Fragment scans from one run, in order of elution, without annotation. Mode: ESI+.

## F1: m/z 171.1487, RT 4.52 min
89.0717 100%, 171.1495 78%, 72.0454 51%, 83.0864 14%, 119.0593 2%

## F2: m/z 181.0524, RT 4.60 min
69.0345 100%, 133.0321 19%, 163.0425 14%, 75.0273 11%, 99.0448 6%, 100.0510 5%, 65.0064 5%, 71.0503 4%,
61.0116 3%, 70.9071 3%

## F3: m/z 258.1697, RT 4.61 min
58.0662 100%, 258.1707 57%, 123.1171 24%, 140.1441 3%

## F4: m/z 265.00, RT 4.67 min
241.9877 100%, 223.9769 32%, 256.0038 31%, 196.9667 3%

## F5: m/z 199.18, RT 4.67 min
58.0662 100%, 74.0973 91%, 123.1172 34%, 199.1807 32%, 100.0762 27%, 111.1177 23%, 69.0708 15%, 81.0708 12%,
140.1437 3%, 84.0816 3%, 124.1201 3%, 83.0867 3%, 160.8059 3%

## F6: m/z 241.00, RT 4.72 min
213.9945 100%, 232.0043 55%, 223.9781 24%, 102.1221 16%, 128.9159 16%, 94.9339 14%, 63.0046 12%

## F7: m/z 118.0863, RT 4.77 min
118.0867 100%, 59.0502 15%, 58.0662 12%, 59.0740 9%, 86.0972 2%, 100.0765 1%, 60.0535 1%, 62.0109 1%

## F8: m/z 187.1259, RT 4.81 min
88.0223 100%, 187.1263 28%, 83.0864 16%, 106.9886 3%, 109.8848 3%

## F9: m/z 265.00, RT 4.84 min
241.9881 100%, 265.0040 72%, 256.0036 33%, 223.9776 25%, 72.0821 3%, 262.1102 3%, 229.1735 2%

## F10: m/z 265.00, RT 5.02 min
241.9880 100%, 265.0038 74%, 256.0041 31%, 223.9773 29%, 72.0817 3%, 220.1067 3%, 50.0532 3%, 66.0074 3%

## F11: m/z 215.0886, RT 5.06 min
215.0892 100%, 74.0972 12%, 62.7140 7%, 80.9506 6%, 56.4763 6%, 51.2509 5%

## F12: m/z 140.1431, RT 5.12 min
58.0662 100%, 140.1439 16%, 59.0695 2%

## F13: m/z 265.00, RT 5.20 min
241.9877 100%, 223.9775 31%, 256.0034 22%

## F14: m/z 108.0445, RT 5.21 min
80.0504 100%, 108.0450 88%, 53.0397 31%, 81.0344 5%, 67.0553 5%, 96.0449 4%, 56.0506 2%, 81.0536 2%

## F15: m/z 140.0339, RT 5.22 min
58.0662 100%, 140.0345 90%, 112.0761 3%

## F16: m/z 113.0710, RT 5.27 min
113.0715 100%, 95.0611 63%, 71.0613 60%, 96.0690 36%, 68.0505 4%, 79.0550 3%, 69.0708 2%, 72.0452 1%

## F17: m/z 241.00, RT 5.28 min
213.9926 100%, 232.0036 94%, 223.9770 36%, 60.0454 36%, 197.2381 19%, 61.9376 16%

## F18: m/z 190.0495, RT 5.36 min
190.0503 100%, 162.0553 95%, 149.0236 30%, 130.0656 6%, 144.1383 6%, 163.0595 4%, 62.9184 2%, 69.0612 2%

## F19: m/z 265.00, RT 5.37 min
241.9878 100%, 265.0039 89%, 223.9774 49%, 256.0035 23%, 196.9669 3%

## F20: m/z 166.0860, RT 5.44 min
166.0867 100%, 149.0235 3%, 121.0894 2%, 101.0605 2%, 107.0862 1%, 120.0818 1%, 74.9149 1%

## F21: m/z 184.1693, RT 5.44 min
102.0920 100%, 128.1074 63%, 184.1700 15%, 72.0453 9%, 101.0604 4%, 129.1108 3%, 84.0813 2%

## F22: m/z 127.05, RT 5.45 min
127.0506 100%, 84.0452 9%, 109.0403 6%, 83.0613 5%, 70.0298 4%, 72.0453 4%, 108.0449 3%, 81.0343 1%,
82.0659 1%, 69.0094 1%, 81.0455 1%, 108.0564 1%, 54.0349 1%, 100.0763 1%, 81.0706 1%, 82.0298 1%,
100.0396 1%, 109.0766 1%, 69.0344 1%, 71.0501 1%, 97.0287 1%, 67.0550 1%

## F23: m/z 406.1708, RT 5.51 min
73.0294 100%, 115.0396 97%, 97.0292 65%, 85.0293 40%, 145.0502 34%, 127.0392 16%, 57.0345 14%, 69.0345 12%,
133.0498 11%, 61.0295 9%, 150.0768 9%

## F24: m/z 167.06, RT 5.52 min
167.0570 100%, 149.0238 12%, 107.0863 5%, 139.0622 4%, 95.0499 4%, 127.0506 3%, 69.0704 3%

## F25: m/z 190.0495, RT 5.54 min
190.0503 100%, 162.0552 63%, 149.0242 35%, 144.1385 7%, 107.0859 5%, 84.0453 4%, 153.0871 4%, 101.9798 4%,
68.0457 3%

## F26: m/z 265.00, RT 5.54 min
241.9879 100%, 265.0039 84%, 223.9774 54%, 256.0036 26%, 196.9662 2%

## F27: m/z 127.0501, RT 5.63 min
127.0507 100%, 84.0452 53%, 72.0453 13%, 70.0297 4%, 81.0344 4%, 69.0345 4%, 109.0291 3%, 83.0612 2%,
53.0396 1%, 82.0661 1%, 100.0759 1%

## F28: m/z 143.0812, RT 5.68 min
143.0818 100%, 72.0453 23%, 60.0454 12%, 99.0560 10%, 101.9505 5%, 57.0710 4%, 100.0514 4%, 56.0505 4%,
126.0792 4%, 57.0457 4%, 83.0868 3%, 61.0405 3%, 126.0550 3%, 55.0552 3%, 70.0663 3%

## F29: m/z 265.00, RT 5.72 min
241.9879 100%, 223.9774 59%, 256.0039 25%, 251.9830 2%

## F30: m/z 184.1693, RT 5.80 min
128.1075 100%, 102.0921 50%, 184.1700 16%, 72.0453 12%, 129.1108 6%

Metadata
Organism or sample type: Sphingomonas_sp
Acquired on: Q Exactive
Preparation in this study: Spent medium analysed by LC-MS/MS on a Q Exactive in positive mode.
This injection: method: Q Exactive, positive mode, LC-MS/MS; strain: URHD0057; treatment: bacterial isolate incubation in plant exudates; material: spent medium
Title: Avena isolates exudates uptake
